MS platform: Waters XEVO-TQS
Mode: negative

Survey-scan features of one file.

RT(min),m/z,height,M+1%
2.04,217.057,1.8e6,-
2.04,206.491,1.5e6,-
2.04,234.154,1.5e6,-
2.04,189.458,1.4e6,-
2.04,215.200,1.4e6,-
2.07,234.795,7.2e6,-
2.07,162.114,4.7e6,-
2.07,203.546,4.2e6,-
2.07,203.610,4.1e6,-
2.07,207.900,3.7e6,-
2.07,134.514,3.5e6,-
2.07,161.794,3.4e6,-
2.07,206.812,3.2e6,-
2.07,132.465,3.0e6,-
2.07,236.459,3.0e6,-
2.07,334.427,2.9e6,-
2.07,159.425,2.9e6,-
2.07,236.395,2.7e6,-
2.07,206.876,2.6e6,-
2.07,207.324,2.5e6,-
2.07,221.668,1.9e6,-
2.07,297.098,1.8e6,-
2.07,339.293,1.6e6,-
2.07,216.609,1.6e6,-
2.07,115.110,1.5e6,-
2.07,136.499,1.5e6,-
2.07,123.755,1.4e6,-
2.11,232.553,8.2e6,-
2.11,233.002,6.8e6,-
2.11,205.339,4.6e6,-
2.11,161.538,3.9e6,-
2.11,161.922,3.2e6,-
2.11,214.752,3.1e6,-
2.11,161.858,2.9e6,-
2.11,207.260,2.8e6,-
2.11,207.516,2.8e6,-
2.11,236.780,2.7e6,-
2.11,236.331,2.5e6,-
2.11,206.748,2.4e6,-
2.11,168.774,2.3e6,-
2.11,187.729,2.1e6,-
2.11,116.647,2.0e6,-
2.11,212.959,1.8e6,-
2.11,233.386,1.7e6,-
2.11,223.525,1.7e6,-
2.11,206.684,1.7e6,-
2.11,136.627,1.6e6,-
2.11,238.701,1.4e6,-
2.14,232.745,1.0e7,-
2.14,232.681,7.6e6,-
2.14,233.066,5.8e6,-
2.14,230.696,4.3e6,-
2.14,95.193,4.2e6,-
2.14,214.304,3.5e6,-
2.14,213.023,3.1e6,-
2.14,215.072,2.8e6,-
2.14,215.008,2.6e6,-
2.14,223.653,2.4e6,-
2.14,168.838,2.2e6,-
2.14,257.462,2.1e6,-
2.14,214.944,2.0e6,-
2.14,187.985,1.9e6,-
2.14,116.583,1.8e6,-
2.14,173.257,1.8e6,-
2.14,221.475,1.8e6,-
2.14,216.865,1.7e6,-
2.14,188.113,1.7e6,-
2.14,283.075,1.6e6,-
2.14,114.662,1.6e6,-
2.14,218.850,1.5e6,-
2.14,334.747,1.1e6,-
2.18,230.568,4.0e6,-
2.18,235.179,4.0e6,-
2.18,223.973,2.8e6,-
2.18,132.337,2.5e6,-
2.18,168.710,2.4e6,-
2.18,224.101,2.3e6,-
2.18,168.902,2.3e6,-
2.18,187.665,2.2e6,-
2.18,325.463,2.2e6,-
2.18,187.473,2.1e6,-
2.18,223.397,2.1e6,-
2.18,216.801,2.0e6,-
2.18,206.619,1.9e6,-
2.18,208.220,1.5e6,-
2.18,312.849,1.4e6,-
2.21,233.194,4.9e6,-
2.21,234.346,4.7e6,-
2.21,160.065,3.8e6,-
2.21,230.440,3.3e6,-
2.21,233.322,3.2e6,-
2.21,160.257,2.6e6,-
2.21,169.158,2.5e6,-
2.21,294.600,1.8e6,-
2.21,332.698,1.8e6,-
2.21,225.830,1.8e6,-
2.21,206.299,1.7e6,-
2.21,155.006,1.7e6,-
2.21,237.228,1.6e6,-
2.21,221.347,1.6e6,-
2.21,332.186,1.5e6,-
2.21,259.639,1.3e6,-
2.24,159.873,6.2e6,-
2.24,205.723,6.0e6,-
2.24,205.595,4.8e6,-
2.24,203.866,4.5e6,-
2.24,205.403,4.3e6,-
2.24,159.937,4.3e6,-
2.24,206.107,3.9e6,-
2.24,230.953,3.9e6,-
2.24,161.730,3.9e6,-
2.24,160.129,3.8e6,-
2.24,132.849,3.7e6,-
2.24,236.972,3.6e6,-
2.24,207.644,3.5e6,-
2.24,205.275,3.3e6,-
2.24,207.836,3.1e6,-
2.24,214.816,2.9e6,-
2.24,236.908,2.9e6,-
2.24,159.489,2.6e6,-
2.24,168.646,2.6e6,-
2.24,207.772,2.6e6,-
2.24,237.100,2.4e6,-
2.24,212.767,2.2e6,-
2.24,136.435,2.0e6,-
2.24,218.786,1.7e6,-
2.28,205.659,6.0e6,-
2.28,205.979,4.4e6,-
2.28,159.617,3.7e6,-
2.28,134.642,3.6e6,-
2.28,203.418,3.3e6,-
2.28,236.587,3.2e6,-
2.28,159.553,3.2e6,-
2.28,187.601,2.9e6,-
2.28,207.964,2.7e6,-
2.28,225.702,2.0e6,-
2.28,332.570,1.8e6,-
2.28,225.574,1.7e6,-
2.28,212.511,1.7e6,-
2.28,216.929,1.7e6,-
2.31,514.275,6.5e6,-
2.31,236.844,3.2e6,-
2.31,232.169,2.6e6,-
2.31,213.151,2.4e6,-
2.31,332.890,2.4e6,-
2.31,223.461,2.1e6,-
2.31,221.732,2.1e6,-
2.31,255.093,1.8e6,-
2.31,216.993,1.7e6,-
2.31,255.157,1.6e6,-
2.31,169.287,1.5e6,-
2.31,226.022,1.4e6,-
2.31,239.021,1.3e6,-
2.34,514.467,6.5e6,-
2.34,514.339,5.4e6,-
2.34,205.787,5.0e6,-
2.34,513.827,3.9e6,-
2.34,334.811,2.2e6,-
2.34,168.966,2.1e6,-
2.34,189.714,1.8e6,-
2.34,223.333,1.8e6,-
2.34,238.893,1.4e6,-
2.34,189.394,1.3e6,-
2.38,203.674,4.7e6,-
2.38,236.716,3.9e6,-
2.38,203.482,3.4e6,-
2.38,296.841,2.9e6,-
2.38,161.986,2.9e6,-
2.38,332.826,2.6e6,-
2.38,136.691,2.3e6,-
2.38,137.075,2.0e6,-
2.38,259.959,2.0e6,-
2.38,310.736,1.8e6,-
2.38,224.165,1.6e6,-
2.38,296.777,1.5e6,-
2.41,203.802,4.7e6,-
2.41,203.738,4.3e6,-
2.41,205.915,3.9e6,-
2.41,204.122,3.5e6,-
2.41,213.215,2.6e6,-
2.41,212.895,2.3e6,-
2.41,223.909,2.3e6,-
2.41,297.034,1.7e6,-
2.41,314.130,1.2e6,-
2.45,205.851,5.4e6,-
2.45,206.043,5.2e6,-
2.45,134.962,3.9e6,-
2.45,203.354,3.7e6,-
2.45,204.058,3.2e6,-
2.45,203.290,3.1e6,-
2.45,214.496,2.8e6,-
2.45,236.523,2.7e6,-
2.45,223.589,2.6e6,-
2.45,161.858,2.5e6,-
2.45,214.624,2.2e6,-
2.45,218.594,2.2e6,-
2.45,95.321,2.0e6,-
2.45,324.823,1.9e6,-
2.45,283.011,1.8e6,-
2.45,159.361,1.8e6,-
2.45,296.906,1.8e6,-
2.45,162.242,1.7e6,-
2.45,212.575,1.5e6,-
2.45,218.722,1.5e6,-
2.45,294.792,1.1e6,-
2.48,203.930,4.9e6,-
2.48,132.529,3.4e6,-
2.48,219.234,3.0e6,-
2.48,236.267,2.4e6,-
2.48,137.139,1.9e6,-
2.48,123.883,1.8e6,-
2.48,169.094,1.6e6,-
2.48,254.901,1.5e6,-
2.48,215.136,1.5e6,-
2.48,168.582,1.5e6,-
2.48,221.860,1.2e6,-
2.51,233.258,3.7e6,-
2.51,236.651,2.9e6,-
2.51,223.845,2.4e6,-
2.51,221.604,2.3e6,-
2.51,136.563,2.2e6,-
2.51,146.937,1.8e6,-
2.51,61.315,1.8e6,-
2.51,133.233,1.4e6,-
2.55,224.037,2.4e6,-
2.55,60.482,2.3e6,-
2.55,310.864,2.1e6,-
2.55,233.450,1.9e6,-
2.55,136.819,1.9e6,-
2.55,334.619,1.8e6,-
2.55,212.703,1.6e6,-
2.55,188.113,1.6e6,-
2.55,214.368,1.4e6,-
2.55,218.658,1.4e6,-
2.58,221.540,2.1e6,-
2.58,146.681,1.9e6,-
2.58,147.258,1.8e6,-
2.58,146.617,1.7e6,-
2.62,206.171,4.2e6,-
2.62,147.130,2.6e6,-
2.62,173.321,2.2e6,-
2.62,332.442,1.6e6,-
2.62,169.030,1.5e6,-
2.62,311.376,1.3e6,-
2.65,223.717,2.3e6,-
2.65,219.042,1.9e6,-
2.65,173.385,1.7e6,-
2.65,190.162,1.6e6,-
2.65,219.170,1.5e6,-
2.65,337.116,1.3e6,-
2.65,206.363,1.1e6,-
2.68,61.058,3.2e6,-
2.68,738.091,1.7e6,-
2.68,187.601,1.4e6,-
2.68,334.939,1.4e6,-
2.72,321.109,1.3e7,-
2.72,320.981,1.3e7,-
2.72,321.045,1.3e7,-
2.72,320.853,1.2e7,-
2.72,320.533,9.5e6,-
2.72,321.365,8.6e6,-
2.72,311.248,2.3e6,-
2.72,296.713,1.9e6,-
2.72,218.850,1.7e6,-
2.72,206.940,1.5e6,-
2.75,94.937,4.1e6,-
2.75,325.399,2.7e6,-
2.75,336.860,1.7e6,-
2.75,325.591,1.7e6,-
2.75,282.819,1.6e6,-
2.75,155.134,1.4e6,-
2.75,295.753,1.3e6,-
2.75,292.615,1.3e6,-
2.79,154.814,2.3e6,-
2.79,136.755,2.2e6,-
2.82,207.644,2.2e6,-
2.82,283.395,1.8e6,-
2.82,219.106,1.7e6,-
2.82,94.425,1.7e6,-
2.82,276.800,1.5e6,-
2.82,207.196,1.4e6,-
2.82,117.031,1.1e6,-
2.85,94.489,2.5e6,-
2.85,294.729,2.1e6,-
2.85,224.037,2.1e6,-
2.85,294.408,1.4e6,-
2.85,339.037,1.4e6,-
2.89,296.841,2.0e6,-
2.89,311.312,1.7e6,-
2.89,294.536,1.4e6,-
2.89,223.973,1.1e6,-
2.96,514.083,3.6e6,-
2.96,207.516,2.1e6,-
2.99,173.065,4.7e6,-
2.99,190.034,2.0e6,-
2.99,207.388,1.5e6,-
2.99,313.489,1.5e6,-
2.99,116.903,1.2e6,-
2.99,325.527,1.0e6,-
3.02,94.617,4.1e6,-
3.02,283.331,2.8e6,-
3.02,132.977,2.5e6,-
3.02,146.553,1.4e6,-
3.06,172.809,4.4e6,-
3.06,61.251,3.2e6,-
3.06,159.553,2.0e6,-
3.06,233.898,1.9e6,-
3.06,136.691,1.7e6,-
3.06,297.162,1.7e6,-
3.06,292.744,1.6e6,-
3.06,236.459,1.5e6,-
3.06,293.000,1.0e6,-
3.09,314.258,1.7e6,-
3.09,235.243,1.2e6,-
3.09,154.686,1.2e6,-
3.13,207.900,2.6e6,-
3.13,147.065,2.1e6,-
3.13,208.220,1.5e6,-
3.13,162.050,1.4e6,-
3.13,255.285,1.4e6,-
3.16,146.745,2.7e6,-
3.16,146.873,2.3e6,-
3.16,169.030,1.9e6,-
3.16,214.944,1.8e6,-
3.16,254.965,1.8e6,-
3.16,194.901,1.7e6,-
3.16,236.587,1.6e6,-
3.19,154.814,2.3e6,-
3.19,310.800,2.1e6,-
3.19,314.130,1.8e6,-
3.19,136.819,1.8e6,-
3.19,116.839,1.7e6,-
3.23,207.772,2.1e6,-
3.23,329.048,1.7e6,-
3.23,154.750,1.7e6,-
3.23,282.819,1.5e6,-
3.23,137.011,1.4e6,-
3.23,297.290,1.3e6,-
3.23,212.703,1.3e6,-
3.23,233.386,1.2e6,-
3.26,205.595,3.2e6,-
3.26,283.267,2.1e6,-
3.26,296.906,2.0e6,-
3.26,325.591,1.2e6,-
3.30,134.386,2.7e6,-
3.30,154.942,2.5e6,-
3.30,297.354,2.4e6,-
3.30,169.158,1.7e6,-
3.30,283.203,1.5e6,-
3.30,136.563,1.4e6,-
3.30,160.065,1.2e6,-
3.33,172.680,3.5e6,-
3.33,313.681,1.7e6,-
3.33,219.234,1.5e6,-
3.33,135.218,1.5e6,-
3.33,255.029,1.4e6,-
3.36,169.222,1.3e6,-
3.36,194.837,1.2e6,-
3.36,160.129,1.2e6,-
3.36,255.157,1.0e6,-
3.40,328.856,1.9e6,-
3.40,312.721,1.7e6,-
3.40,96.858,1.5e6,-
3.40,155.198,1.3e6,-
3.43,212.831,2.0e6,-
3.43,231.017,1.7e6,-
3.43,133.169,1.5e6,-
3.43,214.880,1.4e6,-
3.43,325.655,1.3e6,-
3.47,146.745,2.6e6,-
3.47,310.864,2.2e6,-
3.50,136.307,4.7e6,-
3.50,136.755,2.1e6,-
3.50,277.120,1.2e6,-
3.53,311.056,2.9e6,-
3.53,223.781,2.4e6,-
3.53,94.425,2.4e6,-
3.53,96.794,2.3e6,-
3.53,296.970,2.2e6,-
3.53,282.947,1.6e6,-
3.57,147.001,2.6e6,-
3.57,208.028,2.4e6,-
3.57,219.170,1.9e6,-
3.57,168.710,1.6e6,-
3.57,132.593,1.5e6,-
3.57,147.194,1.5e6,-
3.57,195.221,1.1e6,-
3.60,324.695,3.0e6,-
3.60,60.546,2.6e6,-
3.60,135.154,1.6e6,-
3.64,146.937,2.3e6,-
3.64,155.006,2.3e6,-
3.64,187.857,1.0e6,-
3.67,95.321,2.1e6,-
3.67,237.036,2.0e6,-
3.67,234.602,1.7e6,-
3.67,313.809,1.5e6,-
3.70,94.809,4.8e6,-
3.70,136.371,3.8e6,-
3.70,339.165,2.2e6,-
